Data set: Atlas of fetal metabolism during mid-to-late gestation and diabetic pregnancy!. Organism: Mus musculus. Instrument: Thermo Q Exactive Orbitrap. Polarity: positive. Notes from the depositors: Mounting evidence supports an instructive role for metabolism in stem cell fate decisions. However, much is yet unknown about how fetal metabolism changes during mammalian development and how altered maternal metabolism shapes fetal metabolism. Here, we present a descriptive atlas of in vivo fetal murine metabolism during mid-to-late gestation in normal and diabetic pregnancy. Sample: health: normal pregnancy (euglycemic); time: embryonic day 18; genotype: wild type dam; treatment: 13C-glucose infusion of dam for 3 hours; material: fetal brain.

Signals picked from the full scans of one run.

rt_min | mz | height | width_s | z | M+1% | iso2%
2.60 | 154.0967 | 2.1e4 | 26 | - | - | -
2.60 | 189.1477 | 1.7e4 | 132 | - | - | -
2.60 | 295.1638 | 1.6e4 | 13 | - | - | -
2.65 | 123.0693 | 5.0e4 | 29 | - | - | -
2.65 | 282.2218 | 4.6e4 | 16 | - | - | -
2.65 | 123.0913 | 2.9e4 | 29 | - | - | -
2.65 | 123.0181 | 2.8e4 | 29 | - | - | -
2.65 | 177.0651 | 1.7e4 | 19 | - | - | -
2.65 | 153.1266 | 1.2e4 | 19 | - | - | -
2.70 | 170.0917 | 2.8e4 | 41 | - | - | -
2.70 | 212.0321 | 2.3e4 | 61 | - | - | -
2.70 | 402.3555 | 1.7e4 | 32 | - | - | -
2.70 | 145.0965 | 1.5e4 | 77 | - | - | -
2.75 | 250.0921 | 1.6e5 | 32 | 1 | 11 | -
2.75 | 271.0731 | 2.6e4 | 35 | - | - | -
2.75 | 252.0473 | 2.3e4 | 74 | - | - | -
2.75 | 122.0808 | 1.5e4 | 74 | - | - | -
2.75 | 219.0788 | 1.3e4 | 35 | - | - | -
2.81 | 193.0939 | 1.4e5 | 86 | 1 | 10 | -
2.81 | 434.3321 | 2.3e4 | 220 | - | - | -
2.81 | 294.1431 | 1.1e4 | 39 | - | - | -
2.81 | 234.0639 | 1.0e4 | 13 | - | - | -
2.86 | 189.1225 | 7.5e4 | 61 | - | - | -
2.86 | 209.0678 | 6.2e4 | 83 | - | - | -
2.86 | 115.0500 | 5.3e4 | 29 | - | - | -
2.86 | 159.0134 | 3.7e4 | 19 | - | - | -
2.86 | 147.0757 | 3.6e4 | 35 | - | - | -
2.86 | 269.1594 | 2.1e4 | 38 | - | - | -
2.86 | 372.3816 | 1.7e4 | 45 | - | - | -
2.86 | 112.0755 | 1.0e4 | 38 | - | - | -
2.86 | 204.0318 | 9.6e3 | 16 | - | - | -
2.92 | 266.1373 | 8.6e4 | 51 | 1 | 16 | -
2.92 | 146.0456 | 2.0e4 | 35 | - | - | -
2.92 | 405.1970 | 1.9e4 | 89 | - | - | -
2.92 | 167.0729 | 1.8e4 | 25 | - | - | -
2.92 | 233.0910 | 1.8e4 | 45 | - | - | -
2.92 | 148.0961 | 1.6e4 | 80 | - | - | -
2.92 | 279.1325 | 1.6e4 | 39 | - | - | -
2.92 | 104.0821 | 1.3e4 | 51 | - | - | -
2.92 | 178.1218 | 1.2e4 | 42 | - | - | -
2.92 | 147.0258 | 1.2e4 | 35 | - | - | -
2.92 | 110.0711 | 1.0e4 | 22 | - | - | -
2.97 | 212.0899 | 1.3e5 | 26 | - | - | -
2.97 | 286.1017 | 1.3e5 | 38 | 1 | 13 | -
2.97 | 168.0648 | 7.0e4 | 35 | - | - | -
2.97 | 260.1592 | 4.4e4 | 54 | - | - | -
2.97 | 308.0831 | 2.4e4 | 38 | - | - | -
2.97 | 297.1429 | 2.4e4 | 74 | - | - | -
2.97 | 109.0317 | 2.1e4 | 29 | - | - | -
3.02 | 212.1290 | 8.0e4 | 51 | - | - | -
3.02 | 164.0368 | 5.1e4 | 45 | - | - | -
3.02 | 154.0602 | 4.8e4 | 38 | - | - | -
3.02 | 304.2982 | 3.9e4 | 45 | - | - | -
3.02 | 462.1476 | 3.3e4 | 38 | - | - | -
3.02 | 434.0363 | 2.1e4 | 116 | - | - | -
3.02 | 236.1116 | 1.6e4 | 96 | - | - | -
3.02 | 241.1038 | 1.4e4 | 22 | - | - | -
3.02 | 150.0543 | 1.3e4 | 22 | - | - | -
3.02 | 148.1325 | 1.3e4 | 25 | - | - | -
3.02 | 168.1012 | 1.2e4 | 32 | - | - | -
3.02 | 255.1044 | 1.1e4 | 23 | - | - | -
3.07 | 206.0802 | 1.9e5 | 35 | 1 | 12 | -
3.07 | 234.1597 | 1.2e5 | 48 | 1 | 13 | 12
3.07 | 219.1329 | 9.1e4 | 51 | - | - | -
3.07 | 212.0605 | 8.0e4 | 77 | - | - | -
3.07 | 169.0600 | 6.8e4 | 48 | - | - | -
3.07 | 220.1021 | 4.0e4 | 13 | - | - | -
3.07 | 377.1434 | 3.7e4 | 45 | - | - | -
3.07 | 229.0809 | 1.6e4 | 35 | - | - | -
3.07 | 217.1788 | 1.6e4 | 89 | - | - | -
3.07 | 261.1431 | 1.5e4 | 45 | - | - | -
3.07 | 334.1102 | 1.5e4 | 26 | - | - | -
3.07 | 136.0751 | 1.3e4 | 80 | - | - | -
3.07 | 412.2031 | 1.2e4 | 32 | - | - | -
3.13 | 312.1285 | 1.2e5 | 45 | 1 | 13 | -
3.13 | 233.1564 | 1.0e5 | 51 | - | - | -
3.13 | 224.0905 | 7.5e4 | 48 | - | - | -
3.13 | 240.1007 | 4.5e4 | 42 | - | - | -
3.13 | 178.0524 | 3.5e4 | 67 | - | - | -
3.13 | 305.0839 | 3.1e4 | 38 | - | - | -
3.13 | 223.1067 | 2.9e4 | 41 | - | - | -
3.13 | 220.1471 | 2.1e4 | 23 | - | - | -
3.13 | 225.0892 | 1.9e4 | 39 | - | - | -
3.13 | 118.1223 | 1.5e4 | 19 | - | - | -
3.13 | 117.0543 | 1.1e4 | 13 | - | - | -
3.13 | 399.1250 | 9.3e3 | 16 | - | - | -
3.18 | 212.1035 | 6.9e4 | 106 | - | - | -
3.18 | 254.1008 | 4.4e4 | 45 | - | - | -
3.18 | 220.1597 | 3.5e4 | 25 | - | - | -
3.18 | 113.0708 | 2.4e4 | 45 | - | - | -
3.18 | 212.1376 | 2.2e4 | 29 | - | - | -
3.18 | 309.3246 | 1.9e4 | 54 | - | - | -
3.18 | 475.1671 | 1.7e4 | 29 | - | - | -
3.18 | 316.1486 | 1.4e4 | 45 | - | - | -
3.18 | 386.1649 | 1.2e4 | 29 | - | - | -
3.23 | 258.0724 | 1.7e5 | 45 | 1 | 11 | 8
3.23 | 220.1399 | 5.4e4 | 35 | - | - | -
3.23 | 220.0956 | 5.2e4 | 16 | - | - | -
3.23 | 264.0804 | 4.9e4 | 45 | - | - | -
3.23 | 220.0724 | 3.3e4 | 26 | - | - | -
3.23 | 220.0271 | 2.9e4 | 38 | - | - | -
3.23 | 180.0869 | 2.3e4 | 48 | - | - | -
3.23 | 170.0804 | 1.6e4 | 54 | - | - | -
3.23 | 242.0576 | 1.6e4 | 29 | - | - | -
3.23 | 273.1429 | 1.4e4 | 51 | - | - | -
3.23 | 248.1116 | 1.2e4 | 22 | - | - | -
3.23 | 227.1992 | 1.1e4 | 45 | - | - | -
3.23 | 226.1790 | 9.6e3 | 32 | - | - | -
3.29 | 453.1852 | 1.4e5 | 42 | 1 | 22 | -
3.29 | 220.0821 | 1.4e5 | 19 | - | - | -
3.29 | 220.1535 | 1.2e5 | 26 | - | - | -
3.29 | 113.0344 | 4.0e4 | 42 | - | - | -
3.29 | 81.0450 | 1.9e4 | 157 | - | - | -
3.29 | 220.3792 | 1.3e4 | 19 | - | - | -
3.29 | 99.0553 | 1.3e4 | 70 | - | - | -
3.29 | 186.1844 | 1.3e4 | 38 | - | - | -
3.29 | 143.1537 | 1.1e4 | 39 | - | - | -
3.34 | 220.1258 | 8.1e4 | 54 | - | - | -
3.34 | 150.1118 | 6.6e4 | 45 | - | - | -
3.34 | 212.1025 | 3.8e4 | 23 | - | - | -
3.34 | 74.0604 | 3.1e4 | 80 | - | - | -
3.34 | 156.9977 | 2.4e4 | 19 | - | - | -
3.34 | 213.1587 | 1.9e4 | 147 | - | - | -
3.34 | 180.0436 | 1.2e4 | 54 | - | - | -
3.34 | 265.1744 | 1.2e4 | 29 | - | - | -
3.34 | 230.1738 | 1.1e4 | 19 | - | - | -
3.34 | 394.1868 | 1.0e4 | 20 | - | - | -
3.34 | 253.1781 | 8.8e3 | 26 | - | - | -
3.40 | 220.1279 | 1.1e5 | 45 | - | - | -
3.40 | 220.1344 | 3.5e4 | 45 | - | - | -
3.40 | 346.0716 | 2.6e4 | 48 | - | - | -
3.40 | 164.0910 | 1.5e4 | 42 | - | - | -
3.40 | 231.1148 | 1.1e4 | 29 | - | - | -
3.40 | 279.0918 | 9.8e3 | 25 | - | - | -
3.40 | 274.1635 | 9.4e3 | 22 | - | - | -
3.45 | 461.2080 | 1.9e5 | 35 | 1 | 21 | -
3.45 | 220.1504 | 1.4e5 | 35 | 1 | 9 | -
3.45 | 246.1130 | 1.2e5 | 48 | 1 | 12 | -
3.45 | 256.1642 | 1.1e5 | 162 | - | - | -
3.45 | 212.1258 | 8.8e4 | 39 | - | - | -
3.45 | 217.0811 | 5.9e4 | 48 | 1 | 21 | -
3.45 | 220.2036 | 5.8e4 | 42 | - | - | -
3.45 | 479.1894 | 5.6e4 | 41 | - | - | -
3.45 | 165.0855 | 3.5e4 | 48 | - | - | -
3.45 | 220.0905 | 3.3e4 | 25 | - | - | -
3.45 | 98.0230 | 3.1e4 | 48 | - | - | -
3.45 | 280.0887 | 2.1e4 | 35 | - | - | -
3.45 | 212.0142 | 2.1e4 | 38 | - | - | -
3.45 | 269.0994 | 1.8e4 | 32 | - | - | -
3.45 | 346.1589 | 1.6e4 | 60 | - | - | -
3.45 | 262.1423 | 1.5e4 | 89 | - | - | -
3.45 | 139.1111 | 1.1e4 | 26 | - | - | -
3.50 | 184.0959 | 1.4e5 | 57 | 1 | 11 | -
3.50 | 324.0897 | 7.5e4 | 48 | - | - | -
3.50 | 221.1146 | 7.1e4 | 45 | - | - | -
3.50 | 257.1115 | 4.6e4 | 38 | - | - | -
3.50 | 390.2212 | 4.0e4 | 57 | - | - | -
3.50 | 251.0763 | 3.0e4 | 32 | - | - | -
3.50 | 332.1836 | 2.4e4 | 150 | - | - | -
3.50 | 480.2289 | 2.1e4 | 35 | - | - | -
3.50 | 427.1528 | 1.8e4 | 54 | - | - | -
3.50 | 281.2935 | 1.6e4 | 42 | - | - | -
3.50 | 150.0260 | 1.2e4 | 38 | - | - | -
3.50 | 388.1941 | 1.0e4 | 22 | - | - | -
3.50 | 195.0641 | 9.4e3 | 16 | - | - | -
3.55 | 220.1081 | 1.3e5 | 45 | - | - | -
3.55 | 245.0942 | 8.8e4 | 48 | 1 | 19 | -
3.55 | 220.0310 | 7.6e4 | 35 | - | - | -
3.55 | 182.0552 | 7.4e4 | 41 | - | - | -
3.55 | 220.1023 | 4.8e4 | 38 | - | - | -
3.55 | 276.1942 | 4.2e4 | 264 | - | - | -
3.55 | 245.1169 | 3.0e4 | 45 | - | - | -
3.55 | 323.0935 | 2.0e4 | 42 | - | - | -
3.55 | 311.1252 | 1.8e4 | 48 | - | - | -
3.55 | 477.2164 | 1.6e4 | 22 | - | - | -
3.55 | 238.1790 | 1.4e4 | 54 | - | - | -
3.55 | 191.1018 | 1.4e4 | 32 | - | - | -
3.61 | 245.1482 | 1.8e5 | 61 | 1 | 13 | -
3.61 | 220.0848 | 7.5e4 | 16 | - | - | -
3.61 | 90.0552 | 7.3e4 | 44 | - | - | -
3.61 | 182.0473 | 5.8e4 | 41 | - | - | -
3.61 | 195.0957 | 2.9e4 | 25 | - | - | -
3.61 | 175.1070 | 2.4e4 | 29 | - | - | -
3.61 | 227.1013 | 1.8e4 | 99 | - | - | -
3.61 | 255.1436 | 1.8e4 | 48 | - | - | -
3.61 | 221.0578 | 1.6e4 | 29 | - | - | -
3.61 | 135.0750 | 1.5e4 | 25 | - | - | -
3.61 | 243.1362 | 1.3e4 | 67 | - | - | -
3.66 | 114.0544 | 1.4e5 | 16 | - | - | -
3.66 | 200.0909 | 6.6e4 | 41 | - | - | -
3.66 | 242.1114 | 4.8e4 | 38 | - | - | -
3.66 | 205.1175 | 3.5e4 | 41 | - | - | -
3.66 | 234.9812 | 3.0e4 | 67 | - | - | -
3.66 | 126.0658 | 2.7e4 | 48 | - | - | -
3.66 | 206.0473 | 2.5e4 | 89 | - | - | -
3.66 | 270.1080 | 2.2e4 | 41 | - | - | -
3.66 | 355.1703 | 2.1e4 | 16 | - | - | -
3.66 | 469.1937 | 2.1e4 | 35 | - | - | -
3.66 | 278.1153 | 1.9e4 | 28 | - | - | -
3.66 | 293.0761 | 1.7e4 | 16 | - | - | -
3.66 | 176.0697 | 1.7e4 | 22 | - | - | -
3.66 | 468.2412 | 1.7e4 | 54 | - | - | -
3.66 | 225.1220 | 1.5e4 | 67 | - | - | -
3.66 | 200.1829 | 1.4e4 | 29 | - | - | -
3.66 | 271.0910 | 1.3e4 | 25 | - | - | -
3.66 | 264.1579 | 1.2e4 | 25 | - | - | -
3.66 | 360.1180 | 1.2e4 | 19 | - | - | -
3.71 | 146.0805 | 1.3e5 | 44 | 1 | 10 | 14
3.71 | 171.0755 | 1.2e5 | 41 | 1 | 10 | -
3.71 | 192.0857 | 1.1e5 | 38 | 1 | 16 | -
3.71 | 190.0137 | 8.6e4 | 38 | - | - | -
3.71 | 211.9954 | 7.4e4 | 38 | - | - | -
3.71 | 276.1791 | 6.9e4 | 80 | - | - | -
3.71 | 401.1001 | 6.4e4 | 25 | - | - | -
3.71 | 220.1439 | 6.1e4 | 38 | - | - | -
3.71 | 185.0583 | 6.0e4 | 28 | - | - | -
3.71 | 423.0818 | 5.3e4 | 41 | - | - | -
3.71 | 126.0215 | 4.9e4 | 25 | - | - | -
3.71 | 128.0702 | 3.3e4 | 86 | - | - | -
3.71 | 137.0583 | 3.2e4 | 25 | - | - | -
3.71 | 174.0752 | 2.9e4 | 58 | - | - | -
3.71 | 188.0370 | 2.0e4 | 35 | - | - | -
3.71 | 173.0914 | 1.7e4 | 112 | - | - | -
3.71 | 240.0830 | 1.6e4 | 35 | - | - | -
3.71 | 200.1637 | 1.6e4 | 64 | - | - | -
3.71 | 170.0275 | 1.5e4 | 19 | - | - | -
3.71 | 177.0539 | 1.4e4 | 67 | - | - | -
3.71 | 124.0389 | 1.3e4 | 28 | - | - | -
3.71 | 353.2049 | 1.3e4 | 60 | - | - | -
3.71 | 272.1487 | 1.1e4 | 28 | - | - | -
3.71 | 220.3771 | 1.1e4 | 16 | - | - | -
3.77 | 219.1409 | 1.4e5 | 41 | - | - | -
3.77 | 333.1750 | 1.0e5 | 19 | - | - | -
3.77 | 215.1381 | 9.3e4 | 22 | - | - | -
3.77 | 166.0771 | 8.0e4 | 35 | - | - | -
3.77 | 218.1013 | 6.4e4 | 41 | - | - | -
3.77 | 248.1684 | 5.6e4 | 150 | - | - | -
3.77 | 228.2674 | 5.3e4 | 45 | - | - | -
3.77 | 246.1436 | 4.5e4 | 41 | - | - | -
3.77 | 152.0370 | 3.9e4 | 41 | - | - | -
3.77 | 139.0417 | 3.4e4 | 32 | - | - | -
3.77 | 246.1324 | 2.9e4 | 214 | - | - | -
3.77 | 252.0886 | 2.5e4 | 42 | - | - | -
3.77 | 114.0984 | 2.3e4 | 22 | - | - | -
3.77 | 226.1060 | 1.6e4 | 67 | - | - | -
3.77 | 136.0441 | 1.3e4 | 13 | - | - | -
3.77 | 392.2854 | 1.2e4 | 51 | - | - | -
3.77 | 331.0004 | 1.1e4 | 48 | - | - | -
3.82 | 114.0549 | 1.7e5 | 35 | - | - | -
3.82 | 115.0630 | 6.9e4 | 35 | - | - | -
3.82 | 146.1170 | 5.8e4 | 38 | - | - | -
3.82 | 114.0616 | 4.6e4 | 22 | - | - | -
3.82 | 114.0333 | 4.1e4 | 29 | - | - | -
3.82 | 136.0476 | 3.9e4 | 32 | - | - | -
3.82 | 302.3036 | 3.5e4 | 25 | - | - | -
3.82 | 371.1653 | 2.5e4 | 22 | - | - | -
3.82 | 141.0471 | 1.4e4 | 13 | - | - | -
3.82 | 205.9873 | 1.3e4 | 25 | - | - | -
3.87 | 166.1062 | 1.3e5 | 19 | - | - | -
3.87 | 325.1521 | 1.1e5 | 29 | - | - | -
3.87 | 103.0539 | 8.0e4 | 16 | - | - | -
3.87 | 115.0863 | 7.7e4 | 19 | - | - | -
3.87 | 166.0543 | 5.8e4 | 9 | - | - | -
3.87 | 253.0917 | 3.3e4 | 35 | - | - | -
3.87 | 410.1719 | 2.9e4 | 22 | - | - | -
3.87 | 212.1366 | 2.5e4 | 38 | - | - | -
3.87 | 210.1328 | 2.3e4 | 32 | - | - | -
3.87 | 283.1384 | 2.2e4 | 41 | - | - | -
3.87 | 262.1917 | 2.0e4 | 38 | - | - | -
3.87 | 171.0873 | 1.6e4 | 26 | - | - | -
3.87 | 240.1692 | 1.4e4 | 41 | - | - | -
3.92 | 166.0281 | 1.8e5 | 12 | 1 | 14 | -
3.92 | 413.1216 | 1.3e5 | 45 | 1 | 19 | 13
3.92 | 166.1145 | 7.7e4 | 19 | - | - | -
3.92 | 333.1094 | 7.2e4 | 25 | 1 | 25 | -
3.92 | 227.1238 | 5.8e4 | 22 | - | - | -
3.92 | 244.0622 | 3.8e4 | 29 | - | - | -
3.92 | 212.0717 | 3.6e4 | 57 | - | - | -
3.92 | 447.3559 | 3.4e4 | 19 | - | - | -
3.92 | 230.1567 | 3.3e4 | 51 | - | - | -
3.92 | 326.1441 | 3.1e4 | 42 | - | - | -
3.92 | 186.0751 | 2.9e4 | 38 | - | - | -
3.92 | 380.1891 | 2.5e4 | 215 | - | - | -
3.92 | 374.1036 | 2.3e4 | 38 | - | - | -
3.92 | 95.0604 | 2.3e4 | 52 | - | - | -
3.92 | 279.1300 | 2.2e4 | 19 | - | - | -
3.92 | 300.2878 | 2.1e4 | 22 | - | - | -
3.92 | 173.1276 | 2.1e4 | 51 | - | - | -
3.92 | 156.0646 | 1.6e4 | 35 | - | - | -
3.92 | 174.1269 | 1.5e4 | 93 | - | - | -
3.92 | 141.0832 | 1.3e4 | 25 | - | - | -
3.92 | 198.0424 | 1.3e4 | 16 | - | - | -
3.97 | 404.2158 | 1.7e5 | 26 | 1 | 23 | -
3.97 | 149.0591 | 1.6e5 | 22 | - | - | -
3.97 | 103.0542 | 1.6e5 | 16 | - | - | -
3.97 | 118.0648 | 1.1e5 | 26 | - | - | -
3.97 | 212.1046 | 1.0e5 | 55 | - | - | -
3.97 | 190.0855 | 1.0e5 | 22 | - | - | -
3.97 | 131.0487 | 9.1e4 | 26 | - | - | -
3.97 | 355.0913 | 7.2e4 | 25 | - | - | -
3.97 | 204.0410 | 6.0e4 | 26 | - | - | -
3.97 | 207.1121 | 5.8e4 | 22 | - | - | -
3.97 | 212.1150 | 5.7e4 | 26 | - | - | -
3.97 | 149.0801 | 5.4e4 | 35 | - | - | -
3.97 | 114.0701 | 4.7e4 | 29 | - | - | -
3.97 | 107.0490 | 4.3e4 | 22 | - | - | -
3.97 | 144.0802 | 4.3e4 | 26 | - | - | -
3.97 | 101.0709 | 4.3e4 | 210 | - | - | -
3.97 | 212.1083 | 4.2e4 | 48 | - | - | -
3.97 | 152.0561 | 4.2e4 | 32 | - | - | -
3.97 | 114.0620 | 4.1e4 | 32 | - | - | -
3.97 | 346.1297 | 3.9e4 | 19 | - | - | -
3.97 | 383.1791 | 3.5e4 | 22 | - | - | -
3.97 | 478.2519 | 2.8e4 | 19 | - | - | -
3.97 | 104.0613 | 2.4e4 | 16 | - | - | -
3.97 | 180.0318 | 2.4e4 | 29 | - | - | -
3.97 | 224.1269 | 1.6e4 | 131 | - | - | -
3.97 | 189.0861 | 1.5e4 | 32 | - | - | -
4.03 | 210.0492 | 1.3e5 | 29 | 1 | 14 | 23
4.03 | 336.1900 | 6.2e4 | 29 | - | - | -
4.03 | 472.1789 | 4.6e4 | 20 | - | - | -
4.03 | 120.0768 | 4.5e4 | 20 | - | - | -
4.03 | 352.1217 | 4.2e4 | 38 | - | - | -
4.03 | 114.0784 | 4.1e4 | 29 | - | - | -
4.03 | 170.0915 | 4.1e4 | 35 | - | - | -
4.03 | 91.0537 | 4.0e4 | 26 | - | - | -
4.03 | 77.0382 | 3.8e4 | 22 | - | - | -
4.03 | 548.2936 | 3.6e4 | 22 | - | - | -
4.03 | 121.0774 | 2.8e4 | 19 | - | - | -
4.03 | 339.1391 | 2.8e4 | 26 | - | - | -
4.03 | 114.0626 | 2.6e4 | 23 | - | - | -
4.03 | 394.1868 | 2.4e4 | 61 | - | - | -
4.03 | 624.2073 | 2.4e4 | 35 | - | - | -
4.03 | 115.0581 | 2.1e4 | 26 | - | - | -
4.03 | 150.0755 | 2.1e4 | 29 | - | - | -
4.03 | 215.1017 | 1.9e4 | 112 | - | - | -
4.03 | 269.1481 | 1.8e4 | 16 | - | - | -
4.03 | 541.1444 | 1.7e4 | 19 | - | - | -
4.03 | 332.1435 | 1.6e4 | 23 | - | - | -
4.03 | 118.0682 | 1.5e4 | 38 | - | - | -
4.03 | 294.1529 | 1.4e4 | 22 | - | - | -
4.03 | 289.1742 | 1.4e4 | 13 | - | - | -
4.03 | 317.1522 | 1.3e4 | 86 | - | - | -
4.03 | 388.0276 | 1.2e4 | 16 | - | - | -
4.08 | 228.2310 | 1.7e5 | 42 | 1 | 16 | -
4.08 | 166.1439 | 1.6e5 | 19 | - | - | -
4.08 | 181.0519 | 1.1e5 | 35 | - | - | -
4.08 | 120.0652 | 8.3e4 | 48 | - | - | -
4.08 | 382.1983 | 6.6e4 | 114 | - | - | -
4.08 | 227.1377 | 6.1e4 | 32 | - | - | -
4.08 | 138.0543 | 4.4e4 | 39 | - | - | -
4.08 | 203.1017 | 3.0e4 | 80 | - | - | -
4.08 | 517.1998 | 2.4e4 | 16 | - | - | -
4.08 | 437.1671 | 2.1e4 | 39 | - | - | -
4.08 | 239.1011 | 1.9e4 | 23 | - | - | -
4.08 | 151.0859 | 1.7e4 | 99 | - | - | -
4.08 | 225.1335 | 1.7e4 | 109 | - | - | -
4.08 | 172.1090 | 1.6e4 | 26 | - | - | -
4.08 | 384.2187 | 1.6e4 | 84 | - | - | -
4.08 | 254.1219 | 1.5e4 | 29 | - | - | -
4.08 | 113.0595 | 1.4e4 | 26 | - | - | -
4.08 | 310.1741 | 1.3e4 | 33 | - | - | -
4.14 | 166.0658 | 1.2e5 | 36 | - | - | -
4.14 | 322.1049 | 7.3e4 | 29 | - | - | -
4.14 | 330.0578 | 5.6e4 | 36 | - | - | -
4.14 | 176.0909 | 4.9e4 | 84 | - | - | -
4.14 | 184.1169 | 4.9e4 | 26 | - | - | -
4.14 | 200.1272 | 3.3e4 | 36 | - | - | -
4.14 | 316.1601 | 3.1e4 | 132 | - | - | -
4.14 | 247.0909 | 3.0e4 | 23 | - | - | -
4.14 | 248.0628 | 3.0e4 | 39 | - | - | -
4.14 | 421.1353 | 3.0e4 | 32 | - | - | -
4.14 | 365.2050 | 2.7e4 | 141 | - | - | -
4.14 | 271.1386 | 2.5e4 | 39 | - | - | -
4.14 | 232.1281 | 2.5e4 | 33 | - | - | -
4.14 | 320.0947 | 2.4e4 | 48 | - | - | -
4.14 | 173.0800 | 2.2e4 | 144 | - | - | -
4.14 | 164.0735 | 1.6e4 | 26 | - | - | -
4.14 | 279.0999 | 1.6e4 | 112 | - | - | -
4.14 | 183.0677 | 1.5e4 | 20 | - | - | -
4.14 | 278.1854 | 1.1e4 | 22 | - | - | -
4.19 | 212.0628 | 1.0e5 | 26 | - | - | -
4.19 | 478.1441 | 4.7e4 | 33 | - | - | -
4.19 | 480.1595 | 3.4e4 | 26 | - | - | -
4.19 | 329.0824 | 2.8e4 | 29 | - | - | -
4.19 | 189.0718 | 2.5e4 | 23 | - | - | -
4.19 | 344.0865 | 2.0e4 | 26 | - | - | -
4.19 | 227.1128 | 2.0e4 | 29 | - | - | -
4.19 | 139.0973 | 1.9e4 | 16 | - | - | -
4.19 | 245.0756 | 1.9e4 | 23 | - | - | -
4.19 | 198.1116 | 1.8e4 | 132 | - | - | -
4.19 | 251.0530 | 1.8e4 | 39 | - | - | -
4.19 | 212.3415 | 1.2e4 | 35 | - | - | -
4.25 | 137.0802 | 2.0e5 | 23 | - | - | -
4.25 | 154.1065 | 5.9e4 | 20 | - | - | -
4.25 | 244.1167 | 2.4e4 | 135 | - | - | -
4.25 | 601.3306 | 2.4e4 | 39 | - | - | -
4.25 | 274.1745 | 2.2e4 | 70 | - | - | -
4.25 | 301.1376 | 2.0e4 | 33 | - | - | -
4.25 | 255.1327 | 1.7e4 | 13 | - | - | -
